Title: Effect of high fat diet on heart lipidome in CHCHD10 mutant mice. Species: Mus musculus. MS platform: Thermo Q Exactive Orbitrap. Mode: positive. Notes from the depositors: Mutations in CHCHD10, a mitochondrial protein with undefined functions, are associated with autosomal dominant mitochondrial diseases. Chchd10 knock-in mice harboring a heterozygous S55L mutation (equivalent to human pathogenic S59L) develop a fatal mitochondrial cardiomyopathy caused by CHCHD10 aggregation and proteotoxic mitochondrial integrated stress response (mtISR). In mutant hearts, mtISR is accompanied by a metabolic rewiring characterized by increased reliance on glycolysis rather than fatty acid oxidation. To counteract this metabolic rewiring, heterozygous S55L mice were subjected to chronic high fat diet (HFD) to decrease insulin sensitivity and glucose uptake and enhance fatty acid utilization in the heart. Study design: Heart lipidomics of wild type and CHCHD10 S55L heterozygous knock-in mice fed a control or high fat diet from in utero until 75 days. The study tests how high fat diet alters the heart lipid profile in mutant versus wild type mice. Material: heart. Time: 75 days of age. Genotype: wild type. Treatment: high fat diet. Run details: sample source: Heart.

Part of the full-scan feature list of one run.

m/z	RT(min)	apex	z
904.8319	0.13	7.9e5	1
902.8170	0.13	7.2e5	1
930.8477	0.13	5.6e5	1
876.8013	0.13	4.8e5	1
928.8326	0.13	4.1e5	1
878.8160	0.13	4.0e5	1
900.8018	0.13	2.9e5	1
328.9153	0.22	2.7e5	1
705.0303	1.77	3.7e5	-
721.0019	1.77	2.3e5	1
667.0824	1.79	4.0e6	1
610.0917	1.79	1.4e6	1
689.0649	1.79	8.1e5	1
630.0706	1.79	4.0e5	1
644.0299	1.79	2.4e5	-
642.0291	1.79	2.3e5	-
608.0882	1.81	9.2e5	1
560.0787	1.81	6.8e5	-
1175.2126	1.81	4.3e5	-
1013.3160	1.81	2.7e5	-
1054.3425	1.81	2.6e5	-
851.2628	1.81	2.3e5	-
786.1635	1.83	1.3e6	1
664.1156	1.83	1.3e6	1
542.0675	1.83	5.8e5	1
576.0735	1.83	3.1e5	-
544.0839	1.83	2.3e5	-
602.1249	1.83	2.2e5	-
399.1440	1.85	5.0e6	-
695.1323	1.85	4.7e6	-
696.1141	1.85	4.2e6	1
489.1139	1.85	2.3e6	1
301.1518	1.85	2.1e6	1
935.1718	1.85	2.0e6	-
308.0906	1.85	1.5e6	-
343.2336	1.85	1.3e6	-
487.1159	1.85	1.1e6	1
364.0646	1.85	9.7e5	-
276.1914	1.85	8.4e5	-
305.0467	1.85	6.9e5	-
338.0300	1.85	5.8e5	-
613.1587	1.85	5.3e5	1
718.0960	1.85	4.2e5	-
684.2541	1.85	3.1e5	-
807.4350	1.85	3.0e5	-
384.0889	1.85	2.9e5	-
685.0932	1.85	2.6e5	1
484.2761	1.85	2.6e5	-
380.1115	1.85	2.4e5	-
306.0927	1.85	2.3e5	-
375.2233	1.85	2.3e5	-
368.0407	1.85	2.2e5	-
349.0544	1.87	3.9e6	1
262.1281	1.87	3.6e6	-
717.1144	1.87	1.1e6	-
261.1442	1.87	8.0e5	-
369.2127	1.87	6.6e5	-
369.2493	1.87	6.6e5	1
733.0855	1.87	3.7e5	-
282.1193	1.87	3.2e5	-
689.2098	1.87	2.3e5	-
325.0427	1.87	2.1e5	-
522.2024	1.89	5.2e5	-
409.2708	1.89	4.7e5	-
411.2959	1.89	2.7e5	-
408.0076	1.91	4.0e6	1
392.0336	1.91	1.7e6	-
284.1366	1.91	1.6e6	-
387.0098	1.91	1.6e6	-
553.1683	1.91	1.3e6	-
371.0360	1.91	1.3e6	1
445.9636	1.91	1.0e6	-
429.9896	1.91	7.0e5	-
408.9917	1.91	6.8e5	-
283.0185	1.91	6.5e5	-
648.0471	1.91	4.9e5	-
527.1580	1.91	4.2e5	-
393.0175	1.91	3.8e5	-
265.1113	1.91	3.7e5	-
305.0004	1.91	2.6e5	-
423.9815	1.93	2.7e6	1
449.1168	1.93	2.6e6	1
286.1047	1.93	1.5e6	-
433.1429	1.93	1.4e6	-
626.0651	1.93	1.3e6	1
465.0907	1.93	8.4e5	-
323.2172	1.93	8.0e5	-
274.8729	1.93	6.5e5	-
320.9744	1.93	6.2e5	-
461.9374	1.93	5.1e5	-
336.9483	1.93	4.9e5	-
424.9658	1.93	4.8e5	-
258.8989	1.93	4.4e5	-
270.1308	1.93	4.1e5	-
265.2118	1.93	4.0e5	-
330.0725	1.93	3.0e5	-
664.0212	1.93	2.7e5	-
402.0207	1.93	2.6e5	-
412.2411	1.93	2.6e5	-
290.8468	1.93	2.4e5	-
365.2278	1.93	2.2e5	-
267.1102	1.95	3.8e6	1
443.0621	1.95	2.1e6	-
459.0361	1.95	1.8e6	-
354.9845	1.95	1.2e6	-
533.0225	1.95	1.1e6	1
369.9844	1.95	1.1e6	-
354.0103	1.95	8.5e5	-
570.9781	1.95	8.1e5	-
339.0108	1.95	7.8e5	-
323.0835	1.95	7.6e5	-
269.9206	1.95	7.5e5	-
251.1362	1.95	7.2e5	-
390.2592	1.95	6.9e5	-
406.8883	1.95	6.8e5	-
337.9081	1.95	6.0e5	-
555.0045	1.95	5.3e5	-
454.1531	1.95	5.2e5	-
408.9241	1.95	5.1e5	-
353.8819	1.95	5.1e5	-
574.1317	1.95	4.8e5	-
370.9584	1.95	4.6e5	-
586.9521	1.95	4.6e5	-
275.8659	1.95	4.4e5	-
307.1099	1.95	4.2e5	-
365.1051	1.95	4.1e5	-
427.0882	1.95	4.1e5	-
517.0487	1.95	4.0e5	-
424.8594	1.95	3.8e5	-
392.9497	1.95	3.8e5	-
315.1634	1.95	3.5e5	-
534.0062	1.95	3.5e5	-
253.9469	1.95	3.4e5	-
346.0468	1.95	3.4e5	-
270.0637	1.95	3.2e5	-
680.0191	1.95	3.2e5	-
259.8921	1.95	3.2e5	-
321.9339	1.95	3.2e5	-
279.1910	1.95	3.1e5	-
411.1610	1.95	3.1e5	-
327.8793	1.95	2.9e5	-
305.9181	1.95	2.7e5	-
542.2308	1.95	2.6e5	-
369.8560	1.95	2.4e5	-
421.8696	1.95	2.3e5	-
288.0743	1.95	2.3e5	-
326.0301	1.95	2.3e5	-
717.9744	1.95	2.2e5	-
364.9038	1.97	4.2e6	-
332.9558	1.97	2.9e6	-
511.9006	1.97	2.7e6	1
495.9264	1.97	2.3e6	1
285.1277	1.97	2.1e6	1
317.0288	1.97	1.9e6	-
473.9447	1.97	1.6e6	1
332.2539	1.97	1.6e6	1
262.1646	1.97	1.4e6	1
389.1789	1.97	1.3e6	1
366.9011	1.97	1.3e6	-
350.9269	1.97	1.2e6	-
448.0982	1.97	1.2e6	-
457.9705	1.97	1.2e6	-
333.0027	1.97	9.9e5	-
479.9524	1.97	9.6e5	-
658.8970	1.97	9.2e5	-
310.9739	1.97	9.1e5	-
479.9994	1.97	9.0e5	-
674.8706	1.97	8.1e5	-
416.1970	1.97	7.8e5	-
464.0252	1.97	7.6e5	-
422.8621	1.97	7.5e5	-
285.8947	1.97	7.4e5	-
548.9965	1.97	7.2e5	-
598.9593	1.97	7.1e5	-
658.0371	1.97	7.0e5	-
511.0404	1.97	7.0e5	-
316.9821	1.97	6.3e5	-
642.9229	1.97	6.3e5	-
495.0663	1.97	6.1e5	-
516.9810	1.97	6.1e5	-
432.1710	1.97	6.1e5	-
301.0549	1.97	6.0e5	-
298.9924	1.97	5.6e5	-
385.9582	1.97	5.6e5	-
432.1241	1.97	5.4e5	-
464.0722	1.97	5.4e5	-
620.0809	1.97	5.4e5	-
295.0002	1.97	4.8e5	-
416.9173	1.97	4.6e5	-
695.9925	1.97	4.4e5	-
676.8685	1.97	4.4e5	-
805.8929	1.97	4.2e5	-
370.9685	1.97	4.2e5	-
660.8938	1.97	4.2e5	-
569.8591	1.97	4.0e5	-
532.9551	1.97	4.0e5	-
432.8914	1.97	3.9e5	-
334.9520	1.97	3.9e5	-
529.8718	1.97	3.8e5	-
301.1017	1.97	3.8e5	-
